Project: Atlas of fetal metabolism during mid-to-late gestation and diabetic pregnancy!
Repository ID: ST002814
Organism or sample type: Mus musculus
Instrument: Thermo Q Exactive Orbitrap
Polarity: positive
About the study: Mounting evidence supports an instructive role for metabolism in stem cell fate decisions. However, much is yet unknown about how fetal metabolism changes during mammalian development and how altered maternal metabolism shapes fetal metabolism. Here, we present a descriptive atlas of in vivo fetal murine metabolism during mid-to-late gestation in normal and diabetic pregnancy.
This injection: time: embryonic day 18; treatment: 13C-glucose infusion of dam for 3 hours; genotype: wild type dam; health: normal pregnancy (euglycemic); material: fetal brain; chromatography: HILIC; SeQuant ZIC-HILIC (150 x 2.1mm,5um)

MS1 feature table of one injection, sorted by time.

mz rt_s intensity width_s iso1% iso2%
758.8179 1100 5.5e4 24 - -
842.8003 1100 4.8e4 24 18 -
676.8085 1100 4.4e4 31 - -
769.8086 1100 3.8e4 24 - -
778.8271 1100 3.7e4 31 - -
643.8358 1100 3.4e4 27 - -
592.8262 1100 3.2e4 31 - -
552.8086 1100 2.8e4 34 - -
895.7821 1100 2.7e4 24 - -
698.7910 1100 2.6e4 34 - -
128.9582 1100 2.5e4 21 - -
979.7636 1100 2.4e4 24 - -
212.0326 1100 2.3e4 103 - -
831.8093 1100 2.3e4 24 - -
216.0657 1100 2.3e4 51 - -
873.8004 1100 2.0e4 20 - -
128.9477 1100 2.0e4 14 - -
780.7993 1100 1.9e4 24 - -
128.9572 1100 1.7e4 24 - -
405.1979 1100 1.5e4 51 - -
782.7732 1100 1.4e4 34 - -
128.9464 1100 1.3e4 24 - -
843.3019 1100 1.1e4 17 78 -
759.3190 1100 1.1e4 20 - -
812.3012 1100 1.1e4 14 - -
104.0083 1100 1.0e4 21 - -
885.2923 1100 1.0e4 14 138 -
717.3291 1100 9.7e3 24 - -
165.0115 1100 9.4e3 27 - -
804.7547 1100 8.9e3 31 - -
633.3460 1100 7.8e3 20 - -
118.0905 1100 5.2e3 55 - -
358.9168 1103 1.3e5 34 - -
212.9350 1103 8.8e4 24 - -
252.9272 1103 7.5e4 31 - -
464.8808 1103 7.4e4 34 - -
208.9378 1103 4.2e4 34 - -
442.8989 1103 3.6e4 34 - -
105.0423 1103 3.5e4 31 - -
147.9976 1103 2.2e4 27 - -
636.7908 1103 1.5e4 24 - -
257.0983 1103 1.4e4 34 - -
707.8077 1103 1.1e4 20 - -
791.7905 1103 9.7e3 20 - -
128.9689 1107 2.7e4 24 - -
808.7951 1107 1.7e4 14 - -
850.7877 1107 1.6e4 14 - -
766.8042 1107 1.4e4 17 - -
735.8036 1107 1.4e4 14 - -
713.8223 1107 1.3e4 17 - -
168.9694 1107 1.2e4 21 - -
777.7953 1107 1.1e4 14 - -
143.9843 1107 1.1e4 31 - -
128.9732 1107 1.0e4 17 - -
128.9596 1107 8.8e3 14 - -
724.8130 1110 2.0e4 14 - -
900.7645 1110 1.8e4 14 - -
640.8311 1110 1.6e4 14 - -
682.8221 1110 1.6e4 14 - -
212.0523 1110 1.1e4 34 - -
128.9329 1110 1.0e4 17 - -
118.1003 1110 4.9e3 27 - -
290.8828 1114 9.0e4 17 - -
334.8724 1114 8.6e4 17 - -
542.8547 1114 5.7e4 14 - -
396.8725 1114 5.4e4 14 - -
356.8541 1114 4.5e4 14 - -
648.8186 1114 3.9e4 10 - -
564.8365 1114 3.7e4 14 - -
418.8547 1114 3.3e4 14 - -
732.8001 1114 3.1e4 17 - -
396.8467 1114 2.9e4 14 - -
502.8363 1114 2.6e4 14 - -
480.8549 1114 2.1e4 14 - -
440.8365 1114 2.1e4 14 - -
670.7998 1114 1.9e4 14 - -
462.8183 1114 1.9e4 10 - -
212.0105 1114 1.9e4 24 - -
458.8725 1114 1.3e4 14 - -
252.8888 1114 1.2e4 14 - -
250.8906 1117 2.0e5 17 - -
312.8906 1117 9.9e4 17 - -
290.9088 1117 4.1e4 20 - -
558.8286 1117 4.0e4 14 - -
228.9089 1117 3.7e4 20 - -
186.9174 1117 3.4e4 20 - -
374.8907 1117 2.6e4 17 - -
268.9010 1117 2.2e4 17 - -
224.9114 1117 1.6e4 14 - -
84.9115 1117 1.5e4 27 - -
144.9735 1117 1.1e4 20 - -
144.9079 1117 8.1e3 27 - -
266.8644 1121 1.6e5 17 - -
328.8644 1121 8.9e4 17 - -
350.8463 1121 5.6e4 17 - -
306.8567 1121 5.5e4 17 - -
574.8026 1121 3.9e4 13 - -
412.8464 1121 3.6e4 13 - -
390.8646 1121 2.3e4 17 - -
268.8625 1121 2.3e4 17 - -
272.0317 1121 1.9e4 41 - -
202.9170 1121 9.8e3 13 - -
185.1530 1121 6.5e3 20 - -
202.8912 1124 6.0e4 31 - -
306.8827 1124 6.0e4 27 - -
322.8307 1124 4.3e4 17 - -
428.8204 1124 4.1e4 17 - -
366.8202 1124 4.1e4 17 - -
590.7766 1124 3.9e4 20 - -
628.7322 1124 3.3e4 17 - -
528.7764 1124 1.9e4 14 - -
156.9449 1124 1.7e4 41 - -
404.7759 1124 1.3e4 14 - -
136.9457 1124 1.1e4 27 - -
228.0058 1124 1.0e4 34 - -
178.9017 1124 9.4e3 27 - -
144.8804 1124 8.3e3 24 - -
728.6876 1127 2.4e4 17 - -
346.8363 1127 2.2e4 27 - -
124.9434 1127 1.5e4 30 - -
690.7318 1127 1.5e4 20 - -
482.7504 1127 1.4e4 31 - -
94.9252 1127 1.2e4 27 - -
282.8383 1130 1.9e5 30 - -
122.9453 1130 1.7e5 38 - -
344.8384 1130 9.3e4 30 - -
444.7942 1130 6.2e4 27 - -
382.7941 1130 5.5e4 27 - -
244.8826 1130 4.9e4 27 - -
284.8364 1130 4.2e4 27 - -
644.7062 1130 3.7e4 34 27 49
406.8387 1130 2.9e4 27 - -
176.9366 1130 2.9e4 24 - -
506.7945 1130 2.9e4 27 - -
160.9549 1130 2.3e4 24 - -
608.7482 1130 2.2e4 31 - -
94.9191 1130 2.0e4 31 - -
806.6615 1130 1.4e4 34 - -
828.6434 1130 1.2e4 14 - -
928.5977 1130 1.2e4 14 - -
726.6801 1130 1.1e4 27 - -
546.7480 1130 1.0e4 14 - -
603.7139 1130 9.0e3 28 - -
508.7921 1130 8.7e3 21 - -
633.7134 1130 7.7e3 38 - -
322.8566 1134 2.1e5 27 - -
422.8124 1134 9.4e4 27 - -
606.7505 1134 6.5e4 27 - -
660.6797 1134 5.9e4 55 25 54
80.9541 1134 5.2e4 38 - -
338.8046 1134 4.1e4 27 - -
744.6614 1134 2.9e4 41 31 43
544.7506 1134 2.7e4 24 - -
94.9541 1134 2.7e4 27 - -
421.1715 1134 2.7e4 65 - -
222.9010 1134 2.5e4 31 - -
164.8970 1134 2.4e4 31 - -
706.7058 1134 2.4e4 34 - -
844.6173 1134 2.1e4 41 - -
446.7922 1134 1.9e4 27 - -
340.8026 1134 1.6e4 21 - -
733.6684 1134 1.6e4 24 - -
944.5751 1134 1.5e4 31 - -
782.6160 1134 1.4e4 31 - -
498.7240 1134 1.4e4 31 - -
598.6789 1134 1.4e4 62 - -
384.7919 1134 1.4e4 31 - -
220.8633 1134 1.3e4 21 - -
200.9204 1134 1.3e4 38 - -
803.6243 1134 1.3e4 25 - -
734.6687 1134 1.3e4 31 - -
436.7233 1134 1.3e4 31 - -
703.6699 1134 1.2e4 24 - -
278.0972 1134 1.2e4 72 - -
250.0365 1134 1.2e4 79 - -
626.7231 1134 1.2e4 41 - -
846.6160 1134 1.2e4 35 - -
708.7037 1134 1.1e4 28 - -
582.7053 1134 1.1e4 34 - -
946.5703 1134 9.8e3 42 - -
154.9174 1134 9.3e3 24 - -
664.6776 1134 8.7e3 42 - -
702.6694 1134 8.7e3 35 - -
783.6474 1134 8.4e3 28 - -
180.9853 1134 8.3e3 31 - -
81.0174 1134 7.8e3 236 - -
180.8708 1137 1.2e5 24 - -
460.7682 1137 1.1e5 24 - -
79.9900 1137 9.8e4 27 - -
622.7243 1137 9.8e4 31 - -
316.7840 1137 9.0e4 24 - -
538.7423 1137 8.0e4 31 - -
198.9221 1137 7.7e4 48 - -
398.7682 1137 7.3e4 24 - -
522.7685 1137 7.2e4 24 - -
362.8101 1137 6.7e4 27 - -
232.0394 1137 5.5e4 72 - -
624.7226 1137 5.3e4 31 - -
354.7783 1137 5.3e4 27 - -
324.8543 1137 4.8e4 24 - -
560.7241 1137 4.3e4 31 18 47
462.7661 1137 3.6e4 34 - -
540.7403 1137 3.4e4 28 - -
738.6533 1137 3.4e4 58 - -
370.7522 1137 3.1e4 28 - -
400.7663 1137 3.1e4 24 - -
424.8101 1137 3.0e4 20 - -
160.8790 1137 2.7e4 31 - -
524.7665 1137 2.6e4 28 - -
160.9078 1137 2.6e4 27 - -
822.6364 1137 2.4e4 45 - -
160.8467 1137 2.3e4 27 - -
642.6979 1137 1.9e4 49 - -
740.6520 1137 1.8e4 55 56 77
372.7504 1137 1.8e4 21 - -
356.7763 1137 1.8e4 28 - -
342.8263 1137 1.5e4 17 - -
318.7821 1137 1.5e4 17 - -
824.6352 1137 1.4e4 45 - -
420.7499 1137 1.4e4 38 - -
245.9780 1137 1.4e4 48 - -
236.8369 1137 1.2e4 21 - -
178.8646 1137 1.2e4 14 - -
302.8083 1137 1.2e4 20 - -
962.5448 1137 1.1e4 49 - -
698.6340 1137 1.0e4 58 - -
618.6885 1137 9.8e3 52 - -
139.9775 1137 7.0e3 90 - -
115.0946 1137 6.6e3 552 - -
438.7864 1141 1.6e5 24 6 35
288.0055 1141 1.3e5 48 8 16
243.9796 1141 1.2e5 38 - -
234.8390 1141 1.2e5 24 - -
476.7421 1141 1.1e5 31 - -
638.6979 1141 8.3e4 58 12 58
240.8727 1141 5.8e4 24 - -
478.7403 1141 5.4e4 24 - -
414.7424 1141 5.1e4 28 - -
176.8827 1141 4.4e4 20 - -
176.8675 1141 4.3e4 28 - -
94.9051 1141 3.9e4 17 - -
576.6979 1141 3.4e4 58 - -
760.6356 1141 3.3e4 55 38 73
722.6796 1141 3.0e4 38 - -
176.9064 1141 2.7e4 24 - -
160.8936 1141 2.7e4 31 - -
94.9329 1141 2.6e4 25 - -
176.9388 1141 2.5e4 17 - -
94.9323 1141 2.5e4 24 - -
416.7401 1141 2.4e4 28 - -
160.9063 1141 2.3e4 21 - -
678.6518 1141 2.2e4 55 - -
280.8266 1141 2.1e4 24 - -
98.9260 1141 2.1e4 28 - -
176.8638 1141 2.0e4 20 - -
838.6104 1141 1.9e4 52 - -
724.6784 1141 1.8e4 42 - -
176.8914 1141 1.8e4 24 - -
578.6961 1141 1.7e4 55 - -
176.8414 1141 1.7e4 24 - -
216.9086 1141 1.6e4 76 - -
176.8456 1141 1.5e4 21 - -
273.0724 1141 1.5e4 45 - -
176.8869 1141 1.5e4 28 - -
198.8978 1141 1.4e4 24 - -
514.6975 1141 1.4e4 24 - -
380.7821 1141 1.4e4 21 - -
878.5650 1141 1.3e4 45 - -
778.6077 1141 1.3e4 52 - -
81.9881 1141 1.3e4 24 - -
700.6652 1141 1.2e4 52 - -
351.0978 1141 1.1e4 25 - -
811.6121 1141 1.0e4 35 - -
680.6516 1141 1.0e4 48 - -
180.8770 1141 9.9e3 20 - -
94.9168 1141 9.8e3 28 - -
826.6360 1141 9.8e3 24 - -
614.6527 1141 9.3e3 52 - -
922.5910 1141 9.1e3 45 - -
684.6914 1141 8.7e3 35 - -
652.6916 1141 8.7e3 31 - -
864.5896 1141 8.7e3 32 - -
808.6588 1141 8.4e3 21 - -
602.7132 1141 7.9e3 20 - -
771.6226 1141 7.6e3 17 - -
277.0937 1145 8.0e4 82 - -
676.6537 1145 3.6e4 55 - -
137.9798 1145 3.6e4 101 - -
776.6092 1145 2.4e4 52 - -
860.5917 1145 1.9e4 55 46 86
798.5907 1145 1.6e4 52 - -
842.6111 1145 1.5e4 24 - -
960.5475 1145 1.5e4 38 - -
250.0635 1145 1.4e4 69 - -
840.6095 1145 1.4e4 52 - -
157.9790 1145 1.3e4 90 - -
692.6791 1145 1.3e4 42 - -
350.0056 1145 1.3e4 35 - -
710.6569 1145 1.2e4 28 - -
669.6658 1145 1.2e4 42 - -
711.6560 1145 1.2e4 48 54 -
691.6792 1145 1.2e4 42 - -
260.8977 1145 1.1e4 69 - -
719.6430 1145 1.0e4 38 - -
94.9361 1145 1.0e4 14 - -
250.0606 1145 9.9e3 58 - -
800.5880 1145 9.8e3 48 - -
753.6464 1145 9.6e3 35 - -
750.6430 1145 9.4e3 45 - -
599.7100 1145 8.6e3 52 - -
800.6214 1145 8.1e3 21 - -
176.8841 1148 3.2e4 25 - -
153.9572 1148 2.1e4 101 - -
212.1166 1148 1.3e4 17 - -
619.6876 1148 1.3e4 41 - -
611.7011 1148 1.1e4 55 - -
112.9311 1148 9.8e3 90 - -
749.6435 1148 9.5e3 42 - -
668.6653 1148 8.4e3 42 - -
176.8137 1151 1.8e4 35 - -
699.6661 1151 9.1e3 48 - -
351.1299 1151 8.5e3 97 - -
250.0944 1151 8.0e3 76 - -
250.0391 1155 9.9e3 45 - -
133.0968 1155 8.1e3 167 - -
677.6528 1155 6.6e3 28 - -
592.7228 1155 6.0e3 28 - -
183.1374 1158 5.1e3 45 - -
110.0600 1165 5.8e3 108 - -
198.0063 1165 5.6e3 31 - -
577.6971 1169 5.9e3 13 - -
156.9802 1169 5.2e3 34 - -
212.0526 1172 1.4e4 45 - -
876.5653 1172 1.3e4 55 - -
212.0713 1175 9.4e3 24 - -
151.0860 1175 5.7e3 38 - -
100.0394 1175 4.8e3 63 - -
536.6662 1179 9.4e3 24 - -
250.1552 1179 7.6e3 48 - -
117.1021 1179 6.4e3 208 - -
118.1203 1179 6.3e3 34 - -
500.6995 1179 6.2e3 24 - -
418.7543 1182 1.3e4 41 - -
454.7223 1182 1.1e4 38 - -
456.7203 1182 6.2e3 17 - -
538.6647 1182 5.4e3 17 - -
212.1744 1186 3.2e4 59 - -
336.8091 1186 2.3e4 34 - -
292.8291 1186 7.8e3 31 - -
376.8012 1186 6.0e3 17 - -
280.8433 1186 5.6e3 24 - -
174.9169 1186 4.8e3 24 - -
254.8639 1189 3.1e4 41 - -
172.9188 1189 3.1e4 83 - -
234.8643 1189 2.5e4 41 - -
290.8308 1189 2.0e4 38 - -
372.7764 1189 1.5e4 38 - -
438.7485 1189 1.3e4 38 - -
332.7873 1189 1.3e4 38 - -
387.9614 1189 8.6e3 62 - -
402.7808 1189 7.6e3 24 - -
235.9021 1189 7.4e3 41 - -
374.7742 1189 7.3e3 27 - -
256.8618 1189 6.6e3 24 - -
188.0912 1189 6.1e3 201 - -
228.8845 1189 6.0e3 31 - -
250.8424 1193 2.9e4 38 - -
194.8762 1193 2.8e4 86 - -
238.8902 1193 2.3e4 28 - -
356.8024 1193 1.7e4 28 - -
320.8354 1193 1.6e4 24 - -
212.8511 1193 1.3e4 38 - -
174.8954 1193 1.2e4 48 - -
332.8405 1193 1.2e4 24 - -
236.8626 1193 1.1e4 38 - -
520.6920 1193 9.9e3 31 - -
590.7764 1193 9.4e3 18 - -
154.9174 1193 8.2e3 41 - -
252.8402 1193 6.9e3 21 - -
410.8176 1193 6.7e3 14 - -
294.8851 1193 6.5e3 17 - -
124.0405 1193 6.2e3 42 - -
342.8263 1193 5.1e3 24 - -
161.9042 1193 4.6e3 21 - -
212.1288 1196 4.4e4 52 - -
152.9196 1196 3.0e4 86 - -
274.8572 1196 2.2e4 28 - -
316.8140 1196 1.5e4 24 - -
250.8959 1196 1.3e4 24 - -
422.7740 1196 9.6e3 21 - -
366.8203 1196 8.9e3 21 - -
322.8310 1196 8.0e3 21 - -
282.8795 1196 7.8e3 21 - -
406.8382 1196 7.5e3 21 - -
276.8551 1196 7.3e3 18 - -
371.9877 1196 7.2e3 21 - -
128.0703 1196 6.9e3 201 - -
212.9111 1196 6.7e3 17 - -
428.8204 1196 6.6e3 17 - -
504.7192 1196 6.4e3 14 - -
